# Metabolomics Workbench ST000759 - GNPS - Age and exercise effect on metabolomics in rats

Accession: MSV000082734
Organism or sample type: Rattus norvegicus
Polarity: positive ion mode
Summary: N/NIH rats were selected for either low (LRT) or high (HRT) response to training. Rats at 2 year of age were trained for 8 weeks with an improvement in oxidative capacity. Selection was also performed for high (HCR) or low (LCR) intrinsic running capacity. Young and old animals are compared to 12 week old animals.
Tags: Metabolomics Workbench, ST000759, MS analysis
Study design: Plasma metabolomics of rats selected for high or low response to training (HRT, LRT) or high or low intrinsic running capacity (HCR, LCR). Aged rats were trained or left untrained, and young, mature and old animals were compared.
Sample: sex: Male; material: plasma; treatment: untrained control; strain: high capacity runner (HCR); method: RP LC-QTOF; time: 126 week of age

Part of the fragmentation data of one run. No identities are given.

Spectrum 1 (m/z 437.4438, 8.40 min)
"ProductMz","height"
"57.0725","11"
"58.0760","32"
"71.0877","107"
"88.1132","717"
"113.1305","90"
"149.0231","620"
"150.0276","452"
"167.0342","160"
"168.0370","82"
"256.9673","135"
"279.1584","165"
"280.1607","174"
"350.3437","237"
"367.2000","81"
"377.1643","109"
"392.2897","999"
"420.3221","87"
"420.3451","29"

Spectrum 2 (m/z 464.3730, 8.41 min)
"ProductMz","height"
"74.0978","574"
"88.1145","94"
"102.1269","60"
"149.0215","46"
"162.9429","28"
"171.1420","36"
"280.1325","9"
"343.0109","10"
"418.4028","11"
"425.3415","45"
"429.0945","34"
"434.3321","165"
"434.3459","96"
"447.1065","80"
"447.1566","52"
"447.3397","23"
"464.3709","999"

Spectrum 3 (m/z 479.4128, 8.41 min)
"ProductMz","height"
"88.1135","999"
"89.1164","248"

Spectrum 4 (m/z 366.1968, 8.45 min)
"ProductMz","height"
"88.1136","332"
"102.1304","15"
"201.0434","144"
"246.1073","30"
"279.0944","999"

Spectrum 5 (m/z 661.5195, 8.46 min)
"ProductMz","height"
"88.1141","6"
"446.3586","12"
"645.5596","10"
"661.5139","999"

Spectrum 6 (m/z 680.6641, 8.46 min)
"ProductMz","height"
"59.0631","67"
"88.1118","9"
"264.2704","8"
"369.3457","22"
"381.3013","27"
"383.3141","67"
"439.2008","42"
"463.3778","47"
"491.4084","59"
"493.4279","8"
"495.2643","120"
"519.4379","39"
"551.3269","140"
"575.5024","16"
"603.5278","10"
"604.6011","27"
"607.3455","8"
"607.3890","202"
"662.6524","51"
"663.4508","796"
"680.6640","999"

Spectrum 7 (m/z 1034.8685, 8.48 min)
"ProductMz","height"
"282.2772","103"
"308.2934","35"
"309.3003","27"
"310.3116","49"
"413.2640","138"
"413.2890","20"
"637.5493","41"
"638.5654","50"
"638.5876","41"
"644.5894","999"
"837.6763","96"
"838.6758","24"
"839.6981","39"
"851.6625","22"
"851.7067","53"
"867.6443","28"
"974.6465","18"
"999.8151","24"
"1004.6319","24"
"1017.7490","20"
"1017.7955","262"
"1017.8314","76"

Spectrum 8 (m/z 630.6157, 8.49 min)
"ProductMz","height"
"100.1122","8"
"250.2516","10"
"252.2693","15"
"262.2520","168"
"264.2686","161"
"280.2598","19"
"280.2745","12"
"282.2805","29"
"368.3870","13"
"413.3491","6"
"463.4845","6"
"595.5430","15"
"595.6021","5"
"612.6036","64"
"630.6142","999"

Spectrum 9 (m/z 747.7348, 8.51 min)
"ProductMz","height"
"184.0700","14"
"250.2554","18"
"262.2531","178"
"264.2682","17"
"280.2624","12"
"282.2792","12"
"343.2304","12"
"347.1767","26"
"368.3893","28"
"369.3517","64"
"370.3546","85"
"403.2366","33"
"433.3551","29"
"459.3098","34"
"600.6081","21"
"612.6102","65"
"630.6169","999"
"648.6284","302"
"687.5840","46"
"712.5723","11"
"747.7274","206"

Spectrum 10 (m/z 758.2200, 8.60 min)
"ProductMz","height"
"147.0651","14"
"184.0729","19"
"207.0330","12"
"221.0844","29"
"266.9989","6"
"281.0508","147"
"295.1021","9"
"326.9649","13"
"341.0174","65"
"355.0699","45"
"415.0367","45"
"429.0881","73"
"503.1063","111"
"741.1951","5"
"758.2192","999"

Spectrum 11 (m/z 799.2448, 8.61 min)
"ProductMz","height"
"59.0632","71"
"149.0224","25"
"150.0267","12"
"167.0330","7"
"184.0733","32"
"279.1583","25"
"391.2832","129"
"392.2906","85"
"409.2131","8"
"431.2451","5"
"656.3203","7"
"737.4672","7"
"749.7042","5"
"760.5698","7"
"782.5503","5"
"782.5779","7"
"788.6199","7"
"799.2484","999"

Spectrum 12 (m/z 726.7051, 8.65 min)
"ProductMz","height"
"59.0629","51"
"88.1134","101"
"621.6284","5"
"650.6468","6"
"668.6458","23"
"726.7006","999"

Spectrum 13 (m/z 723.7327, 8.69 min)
"ProductMz","height"
"88.1133","274"
"147.1163","19"
"161.1326","26"
"243.2128","15"
"264.2690","24"
"301.2158","35"
"302.2191","24"
"319.2243","30"
"320.2298","20"
"337.2343","19"
"369.3508","570"
"370.3542","748"
"607.3893","17"
"608.5667","19"
"618.6157","157"
"636.6221","60"
"663.4482","45"
"670.5615","33"
"688.5723","82"
"706.5013","77"
"706.5871","41"
"723.7302","999"

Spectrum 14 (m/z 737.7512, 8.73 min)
"ProductMz","height"
"59.0632","78"
"88.1136","233"
"102.1282","31"
"178.9990","38"
"264.2708","47"
"370.3491","19"
"431.2817","23"
"432.2863","33"
"434.2654","19"
"579.5280","166"
"614.6144","22"
"620.6321","43"
"632.6332","117"
"638.6464","19"
"650.6259","32"
"677.4620","19"
"677.5353","26"
"684.5619","39"
"702.5723","261"
"720.5097","44"
"720.5737","33"
"737.7452","999"

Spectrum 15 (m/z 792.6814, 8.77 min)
"ProductMz","height"
"88.1132","495"
"184.0718","64"
"310.3120","125"
"385.2701","75"
"453.3533","25"
"733.5334","27"
"774.5322","41"
"792.6760","999"

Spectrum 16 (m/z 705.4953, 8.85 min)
"ProductMz","height"
"184.0711","5"
"315.0937","7"
"327.0766","14"
"368.3256","11"
"369.3538","39"
"370.3523","38"
"386.3461","6"
"421.3125","6"
"453.2158","37"
"579.3350","7"
"579.3638","78"
"607.5800","7"
"647.5479","11"
"653.2755","10"
"670.5490","12"
"688.5729","28"
"688.6773","10"
"705.4999","999"

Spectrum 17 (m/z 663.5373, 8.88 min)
"ProductMz","height"
"60.0807","20"
"88.1140","60"
"102.1280","78"
"264.2677","112"
"327.0664","62"
"439.1969","144"
"439.2099","36"
"495.2281","38"
"495.2625","867"
"551.2948","50"
"551.3293","824"
"562.3953","394"
"564.5251","102"
"576.4123","694"
"605.5432","63"
"607.3868","999"
"628.6159","22"
"632.6370","86"

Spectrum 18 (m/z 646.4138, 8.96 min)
"ProductMz","height"
"135.1199","53"
"149.1346","37"
"252.2636","96"
"264.2709","999"
"384.3641","119"
"441.2849","189"
"441.2986","189"
"460.2811","65"
"537.4550","141"
"628.6411","456"

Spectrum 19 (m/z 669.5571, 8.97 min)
"ProductMz","height"
"88.1114","11"
"133.0983","16"
"147.1172","29"
"149.1297","17"
"161.1304","29"
"175.1501","15"
"189.1651","17"
"215.1760","14"
"219.2036","12"
"233.2249","17"
"243.2129","26"
"257.2270","23"
"259.2404","32"
"261.2600","23"
"287.2767","29"
"301.2132","45"
"367.3373","21"
"368.1818","12"
"369.3525","574"
"413.2682","24"
"634.5505","12"
"669.5538","999"

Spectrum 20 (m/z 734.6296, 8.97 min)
"ProductMz","height"
"88.1135","32"
"184.0746","139"
"263.2331","22"
"411.3436","20"
"435.3429","62"
"437.3623","110"
"439.3772","86"
"461.3585","54"
"463.3821","22"
"489.3831","19"
"489.3984","21"
"517.4208","15"
"545.4435","14"
"545.4609","30"
"547.4824","35"
"573.4854","77"
"575.5029","18"
"601.5186","52"
"609.2596","28"
"647.4497","28"
"717.6053","76"
"734.6253","999"

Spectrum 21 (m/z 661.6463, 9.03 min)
"ProductMz","height"
"346.3362","74"
"360.3518","74"
"626.6115","999"
"644.6249","21"
"661.6483","115"

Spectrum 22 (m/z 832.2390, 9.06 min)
"ProductMz","height"
"147.0659","5"
"184.0737","13"
"207.0326","11"
"221.0835","46"
"266.9966","19"
"281.0496","66"
"295.1052","6"
"326.9701","8"
"341.0152","34"
"355.0693","226"
"400.9874","8"
"415.0361","28"
"429.0890","38"
"489.0461","5"
"503.1027","45"
"577.1223","11"
"649.5134","33"
"773.5017","28"
"832.2391","999"

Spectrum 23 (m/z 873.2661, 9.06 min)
"ProductMz","height"
"59.0640","47"
"166.0621","7"
"184.0726","74"
"613.4742","10"
"786.5822","35"
"843.5773","16"
"855.7192","16"
"873.2642","999"

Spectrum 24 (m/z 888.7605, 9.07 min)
"ProductMz","height"
"261.2198","16"
"571.4698","27"
"573.4848","71"
"575.5008","113"
"577.5124","35"
"589.4802","31"
"590.4778","11"
"591.4968","49"
"597.4863","118"
"599.5039","14"
"601.5175","31"
"615.4948","36"
"787.6088","17"
"835.7184","36"
"853.7258","999"
"871.7266","44"
"888.7598","748"

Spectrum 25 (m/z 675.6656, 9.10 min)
"ProductMz","height"
"360.3517","223"
"640.6271","999"
"658.6389","24"
"675.6643","125"

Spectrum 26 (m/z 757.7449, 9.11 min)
"ProductMz","height"
"55.0585","7"
"83.0864","9"
"88.1150","8"
"100.1129","200"
"184.0731","25"
"337.2412","38"
"338.2440","33"
"398.2877","8"
"552.4990","7"
"697.5867","111"
"722.6202","12"
"757.7398","999"

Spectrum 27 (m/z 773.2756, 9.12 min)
"ProductMz","height"
"88.1123","38"
"147.0643","20"
"184.0733","101"
"185.0731","16"
"207.0329","63"
"208.0340","56"
"221.0829","133"
"222.0847","89"
"225.0474","9"
"281.0503","30"
"281.0641","15"
"282.0489","39"
"295.1043","181"
"296.1031","77"
"369.1218","150"
"370.1267","129"
"444.1518","36"
"612.8729","64"
"613.8823","73"
"713.0435","23"
"756.2609","32"
"773.2689","999"

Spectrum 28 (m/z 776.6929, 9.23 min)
"ProductMz","height"
"88.1135","248"
"102.0908","13"
"117.1444","17"
"132.1397","13"
"165.0902","13"
"177.1135","21"
"184.0731","31"
"309.1910","18"
"360.3448","92"
"446.2083","16"
"577.5128","87"
"591.3467","31"
"591.3799","19"
"640.6274","624"
"658.6303","20"
"675.6647","128"
"680.6056","20"
"680.6254","70"
"716.5667","110"
"759.7089","92"
"759.7452","92"
"776.6829","999"

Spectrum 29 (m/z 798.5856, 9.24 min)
"ProductMz","height"
"71.0867","13"
"113.1328","24"
"149.0231","196"
"167.0333","60"
"184.0766","12"
"261.1461","29"
"279.1599","79"
"391.2831","999"
"408.3140","46"
"680.6120","14"
"713.5733","12"
"763.6783","18"
"780.5489","12"
"798.5794","275"

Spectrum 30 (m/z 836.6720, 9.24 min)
"ProductMz","height"
"184.0735","378"
"491.4024","97"
"515.4167","73"
"517.4286","99"
"519.4435","92"
"521.4602","82"
"523.4684","267"
"537.4470","197"
"549.4875","253"
"551.5020","214"
"563.4645","860"
"565.4734","123"
"577.5138","117"
"579.5319","209"
"591.5002","421"
"597.4857","58"
"653.5959","81"
"680.6063","67"
"776.5596","50"
"819.6551","115"
"819.7091","274"
"836.6765","999"

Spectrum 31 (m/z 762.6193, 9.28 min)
"ProductMz","height"
"184.0723","419"
"263.2366","33"
"343.2608","28"
"463.3761","754"
"465.3926","928"
"467.4087","36"
"489.3944","74"
"491.4083","247"
"545.4497","24"
"547.4707","45"
"573.4885","305"
"575.5004","55"
"601.5153","907"
"680.6187","999"
"702.6040","59"
"727.6197","27"
"745.6345","156"

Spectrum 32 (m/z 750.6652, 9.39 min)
"ProductMz","height"
"88.1130","230"
"263.2338","17"
"449.3535","15"
"451.3784","50"
"453.3935","143"
"463.3807","24"
"477.3966","81"
"491.4099","75"
"505.4290","10"
"533.4456","14"
"535.4819","14"
"547.4654","14"
"561.4802","54"
"575.5003","104"
"589.5356","15"
"603.5334","24"
"714.6885","12"
"715.5790","12"
"715.6043","10"
"715.6484","19"
"732.7213","24"
"750.6604","999"

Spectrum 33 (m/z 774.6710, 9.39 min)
"ProductMz","height"
"88.1125","126"
"184.0721","16"
"509.4653","8"
"549.4872","5"
"756.5637","7"
"756.7209","10"
"774.6710","999"

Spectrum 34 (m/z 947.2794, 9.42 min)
"ProductMz","height"
"59.0611","23"
"59.0675","18"
"647.4912","11"
"884.5626","10"
"947.2822","999"

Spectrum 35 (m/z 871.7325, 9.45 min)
"ProductMz","height"
"277.2161","25"
"575.5017","10"
"577.5173","72"
"587.4718","7"
"589.4810","119"
"591.4948","7"
"615.4976","107"
"871.7316","999"

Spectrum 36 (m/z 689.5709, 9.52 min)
"ProductMz","height"
"133.0875","38"
"177.1094","13"
"203.1353","14"
"319.2238","17"
"366.3180","36"
"369.3376","27"
"371.3590","64"
"415.2552","39"
"503.3067","135"
"504.2998","209"
"629.2672","36"
"629.4778","48"
"689.5623","999"

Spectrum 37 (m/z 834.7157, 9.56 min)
"ProductMz","height"
"88.1134","147"
"184.0726","339"
"547.4715","41"
"549.4875","45"
"561.4509","20"
"575.5002","999"
"577.5172","113"
"603.5327","80"
"651.5320","28"
"775.5131","33"
"817.6874","31"

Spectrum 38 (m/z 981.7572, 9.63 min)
"ProductMz","height"
"281.0508","17"
"291.2308","61"
"292.2330","27"
"347.2607","14"
"355.0716","14"
"429.0888","11"
"430.0875","17"
"503.1010","12"
"504.1029","14"
"655.4920","40"
"656.4935","81"
"896.6775","39"
"899.7023","15"
"921.6993","20"
"923.6924","14"
"963.7254","12"
"964.7296","999"
"981.7603","748"

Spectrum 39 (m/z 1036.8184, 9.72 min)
"ProductMz","height"
"88.0731","7"
"88.1130","46"
"184.0737","17"
"597.4929","5"
"871.6724","9"
"872.6851","20"
"899.7028","6"
"923.6842","13"
"923.7278","12"
"949.7082","6"
"951.7057","21"
"951.7580","10"
"976.6356","13"
"976.6937","10"
"1019.6527","8"
"1036.8271","999"

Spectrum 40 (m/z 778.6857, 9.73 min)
"ProductMz","height"
"193.0170","25"
"221.0473","100"
"237.0379","26"
"461.2915","34"
"473.3266","157"
"477.3922","23"
"481.4250","86"
"489.3217","26"
"505.4258","68"
"507.4363","44"
"519.4414","28"
"521.4577","44"
"533.4620","24"
"549.4865","32"
"575.4957","44"
"589.5209","34"
"603.5339","43"
"713.5767","30"
"725.6057","65"
"743.6172","518"
"761.6243","55"
"778.6790","999"

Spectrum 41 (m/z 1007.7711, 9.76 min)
"ProductMz","height"
"347.1984","71"
"349.2012","48"
"429.3755","84"
"623.5092","61"
"661.4836","164"
"669.4716","95"
"686.5214","58"
"873.7113","73"
"922.6608","101"
"922.6984","529"
"922.7471","179"
"925.7099","551"
"925.7491","131"
"947.6993","999"
"947.7605","49"
"949.7181","842"
"949.7653","61"
"963.6898","187"
"963.7162","84"
"990.8516","292"
"997.7203","200"
"997.7468","93"

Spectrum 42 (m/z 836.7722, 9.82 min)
"ProductMz","height"
"88.1131","508"
"184.0725","382"
"185.0711","37"
"313.2788","35"
"523.4716","114"
"545.4516","76"
"549.4913","88"
"551.4986","636"
"563.4557","87"
"577.5138","999"
"579.5289","158"
"605.5532","215"
"716.4639","45"
"777.5951","207"
"818.8152","32"
"819.6945","103"
"819.7214","55"
"819.7403","40"
"834.0295","41"

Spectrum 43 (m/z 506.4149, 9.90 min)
"ProductMz","height"
"74.0980","41"
"88.1133","201"
"102.1297","85"
"116.1438","999"
"506.4193","367"

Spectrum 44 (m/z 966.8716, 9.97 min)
"ProductMz","height"
"88.1140","999"
"89.1173","158"
"102.1281","25"
"900.7107","44"

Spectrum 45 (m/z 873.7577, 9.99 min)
"ProductMz","height"
"262.2253","5"
"572.4775","7"
"573.4775","36"
"574.4865","70"
"575.4927","135"
"576.4973","127"
"577.5080","62"
"578.5104","50"
"597.4791","7"
"598.4861","32"
"599.4919","60"
"600.4974","77"
"601.5071","68"
"602.5106","58"
"786.5891","10"
"838.7217","14"
"855.7386","6"
"856.7327","139"
"873.7530","999"

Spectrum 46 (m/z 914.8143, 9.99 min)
"ProductMz","height"
"88.1136","148"
"100.1118","5"
"265.2552","5"
"575.4982","8"
"577.5142","49"
"601.5063","8"
"601.5253","6"
"603.5294","143"
"615.4951","11"
"897.7398","25"
"897.7755","9"
"911.8830","6"
"914.8045","999"

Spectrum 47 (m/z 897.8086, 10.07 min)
"ProductMz","height"
"337.2736","44"
"549.4855","71"
"550.4902","112"
"574.4883","65"
"575.5007","243"
"576.5043","413"
"577.5164","73"
"578.5200","103"
"597.4854","296"
"598.4887","560"
"599.5005","557"
"600.5033","929"
"601.5165","306"
"602.5193","558"
"604.5329","64"
"623.5006","143"
"624.5043","318"
"626.5185","98"
"652.5364","77"
"862.7327","123"
"880.7422","999"
"894.8954","47"

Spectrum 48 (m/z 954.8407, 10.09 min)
"ProductMz","height"
"88.1140","43"
"100.1135","15"
"102.1294","125"
"937.7346","6"
"937.7587","5"
"954.8365","999"

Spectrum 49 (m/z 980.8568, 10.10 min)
"ProductMz","height"
"88.1140","11"
"100.1133","11"
"102.1293","207"
"963.7238","45"
"980.8536","999"

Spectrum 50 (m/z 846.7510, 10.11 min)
"ProductMz","height"
"237.2204","28"
"239.2361","21"
"245.2255","29"
"263.2361","88"
"265.2520","25"
"285.2417","20"
"311.2578","23"
"313.2724","31"
"319.2614","20"
"337.2723","17"
"339.2893","18"
"547.4671","776"
"549.4825","999"
"551.4995","34"
"573.4822","903"
"575.4978","935"
"577.5135","52"
"601.5135","779"
"811.7106","64"
"829.7222","385"
"844.0466","39"
"846.7465","942"

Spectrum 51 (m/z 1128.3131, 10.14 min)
"ProductMz","height"
"184.0702","7"
"207.0372","8"
"221.0841","25"
"281.0497","37"
"295.1032","13"
"341.0179","20"
"355.0683","101"
"369.1217","12"
"415.0343","10"
"429.0877","102"
"503.1018","40"
"577.1225","14"
"927.7377","10"
"1095.2457","6"
"1111.2679","6"
"1111.2975","17"
"1128.3074","999"

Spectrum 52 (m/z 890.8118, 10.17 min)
"ProductMz","height"
"88.1137","86"
"264.2668","30"
"575.4956","38"
"577.5186","110"
"578.5166","7"
"579.5353","75"
"586.5858","38"
"589.4865","14"
"590.4799","11"
"591.4894","10"
"601.5062","7"
"603.5313","8"
"605.5552","16"
"616.5126","7"
"617.5066","24"
"789.6249","10"
"855.7236","7"
"872.8151","7"
"873.7313","34"
"873.7640","49"
"887.8651","5"
"890.8114","999"

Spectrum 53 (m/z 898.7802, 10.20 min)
"ProductMz","height"
"245.2258","28"
"261.2213","27"
"263.2367","72"
"265.2522","32"
"319.2627","22"
"337.2733","47"
"339.2888","55"
"575.4999","52"
"576.5014","28"
"577.5134","70"
"578.5198","105"
"579.5231","100"
"599.4980","789"
"601.5132","982"
"603.5273","160"
"624.5040","37"
"625.5105","88"
"627.5308","27"
"863.7443","95"
"881.7511","809"
"895.9067","38"
"898.7769","999"

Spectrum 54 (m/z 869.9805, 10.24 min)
"ProductMz","height"
"88.1140","999"
"184.0712","228"
"524.4667","385"
"572.4785","536"
"579.5090","135"
"782.5445","470"
"782.5749","627"

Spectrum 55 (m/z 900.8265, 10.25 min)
"ProductMz","height"
"263.2372","32"
"339.2874","32"
"575.5007","94"
"576.5050","212"
"577.5096","227"
"578.5211","66"
"579.5231","65"
"598.4899","52"
"599.4997","262"
"600.5049","647"
"601.5104","918"
"602.5198","829"
"603.5236","948"
"604.5361","201"
"605.5386","218"
"625.5150","64"
"626.5190","185"
"627.5236","308"
"865.7504","121"
"882.7584","33"
"883.7618","999"
"897.9167","33"

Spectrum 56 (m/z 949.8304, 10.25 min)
"ProductMz","height"
"311.2361","55"
"339.2894","60"
"575.5012","99"
"576.5028","153"
"601.5159","174"
"602.5197","296"
"603.5323","590"
"604.5358","999"
"625.5146","54"
"626.5198","95"
"627.5333","60"
"628.5355","122"
"629.5468","58"
"630.5486","125"
"648.5041","57"
"649.5158","200"
"650.5195","494"
"651.5319","66"
"652.5337","174"
"675.5337","56"
"676.5354","162"
"932.7735","542"

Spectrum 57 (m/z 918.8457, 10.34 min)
"ProductMz","height"
"88.1139","581"
"575.4939","7"
"612.8842","19"
"613.8903","258"
"614.8899","44"
"901.7771","8"
"915.9081","16"
"918.8409","999"

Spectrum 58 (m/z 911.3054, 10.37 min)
"ProductMz","height"
"565.5215","59"
"575.5005","44"
"577.5160","51"
"601.5167","47"
"603.5338","25"
"605.8416","20"
"606.8464","200"
"607.8542","193"
"608.8578","179"
"609.8669","157"
"610.8729","128"
"611.8760","82"
"612.8856","37"
"613.8890","28"
"623.5019","5"
"857.7648","15"
"874.7820","17"
"911.3040","999"

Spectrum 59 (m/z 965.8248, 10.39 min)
"ProductMz","height"
"59.0629","32"
"603.5393","5"
"618.5602","10"
"619.5697","11"
"620.5582","13"
"651.5319","7"
"668.5607","12"
"864.7360","20"
"880.7397","345"
"883.7087","5"
"905.7661","16"
"921.7496","5"
"947.8976","8"
"948.8646","5"
"965.8199","999"

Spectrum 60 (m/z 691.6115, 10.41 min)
"ProductMz","height"
"135.1155","20"
"147.1185","18"
"149.1303","15"
"161.1293","23"
"162.1373","15"
"175.1476","14"
"203.1821","12"
"229.1940","19"
"230.2029","13"
"233.2215","16"
"234.2263","18"
"243.2086","20"
"244.2114","18"
"260.2455","17"
"261.2508","13"
"287.2702","11"
"369.3503","614"
"370.3541","999"
"371.3565","341"
"372.3598","144"
"674.5842","62"
"691.6093","601"

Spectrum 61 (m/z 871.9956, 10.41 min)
"ProductMz","height"
"185.0773","29"
"440.3696","90"
"552.5013","201"
"574.5094","205"
"575.4858","51"
"576.4852","154"
"576.5240","205"
"577.5056","51"
"598.4759","261"
"854.7481","999"

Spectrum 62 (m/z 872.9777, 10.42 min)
"ProductMz","height"
"261.2190","34"
"263.2325","18"
"269.2242","15"
"313.2726","19"
"447.3560","15"
"525.4649","26"
"549.4835","64"
"551.5037","158"
"571.4606","26"
"573.4837","143"
"575.4993","999"
"577.5195","154"
"599.5008","637"
"601.5176","89"
"837.7266","42"
"855.7397","323"

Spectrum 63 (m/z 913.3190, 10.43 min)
"ProductMz","height"
"577.5177","7"
"591.5339","8"
"601.5131","7"
"603.5319","6"
"607.8516","31"
"608.8578","259"
"609.8646","361"
"610.8704","302"
"611.8760","206"
"612.8817","128"
"613.8885","52"
"614.8945","6"
"639.5335","6"
"895.7761","6"
"913.3151","999"
